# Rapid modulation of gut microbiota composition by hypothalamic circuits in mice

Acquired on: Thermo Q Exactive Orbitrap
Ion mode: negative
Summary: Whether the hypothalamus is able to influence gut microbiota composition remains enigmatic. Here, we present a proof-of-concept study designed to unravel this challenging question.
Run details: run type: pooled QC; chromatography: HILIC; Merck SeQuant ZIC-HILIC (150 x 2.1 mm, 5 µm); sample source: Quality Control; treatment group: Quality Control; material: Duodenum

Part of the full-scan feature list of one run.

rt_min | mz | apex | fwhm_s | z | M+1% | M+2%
7.12 | 121.0419 | 4.2e4 | 43 | - | - | -
7.18 | 71.0139 | 3.9e5 | 23 | - | - | -
7.18 | 66.0097 | 2.6e5 | 65 | - | - | -
7.18 | 182.9815 | 2.4e5 | 92 | - | - | -
7.18 | 221.0306 | 2.4e5 | 13 | - | - | -
7.18 | 91.0275 | 2.2e5 | 39 | - | - | -
7.18 | 84.9911 | 1.9e5 | 29 | - | - | -
7.18 | 90.9818 | 1.8e5 | 16 | - | - | -
7.18 | 168.0149 | 1.8e5 | 13 | - | - | -
7.18 | 228.9824 | 1.7e5 | 36 | - | - | -
7.18 | 409.2362 | 1.1e5 | 36 | - | - | -
7.18 | 90.9930 | 9.2e4 | 20 | - | - | -
7.18 | 138.0321 | 8.4e4 | 43 | - | - | -
7.18 | 94.0053 | 6.8e4 | 72 | - | - | -
7.18 | 78.9167 | 5.9e4 | 13 | - | - | -
7.18 | 128.9609 | 4.2e4 | 36 | - | - | -
7.18 | 194.0829 | 3.7e4 | 16 | - | - | -
7.18 | 171.0787 | 3.6e4 | 13 | - | - | -
7.18 | 311.1682 | 3.5e4 | 43 | - | - | -
7.23 | 254.9509 | 6.7e5 | 13 | - | - | -
7.23 | 176.8183 | 4.3e5 | 13 | - | - | -
7.23 | 80.9651 | 4.2e5 | 13 | - | - | -
7.23 | 180.8139 | 3.0e5 | 13 | - | - | -
7.23 | 118.9054 | 9.5e4 | 43 | - | - | -
7.23 | 114.0208 | 5.8e4 | 69 | - | - | -
7.23 | 84.9436 | 5.4e4 | 43 | - | - | -
7.23 | 129.0318 | 4.1e4 | 65 | - | - | -
7.23 | 134.0372 | 3.1e4 | 26 | - | - | -
7.23 | 178.0268 | 2.5e4 | 23 | - | - | -
7.29 | 810.5309 | 6.3e5 | 13 | 1 | 53 | -
7.29 | 256.9489 | 5.6e5 | 13 | - | - | -
7.29 | 199.9974 | 5.0e5 | 13 | 2 | 20 | -
7.29 | 834.5290 | 4.6e5 | 16 | 1 | 50 | -
7.29 | 124.9256 | 4.1e5 | 13 | - | - | -
7.29 | 126.9236 | 3.9e5 | 13 | - | - | -
7.29 | 254.9332 | 3.7e5 | 13 | - | - | -
7.29 | 252.9354 | 3.4e5 | 13 | - | - | -
7.29 | 541.2640 | 1.4e5 | 10 | - | - | -
7.29 | 592.3634 | 6.3e4 | 26 | - | - | -
7.29 | 160.8980 | 3.1e4 | 39 | - | - | -
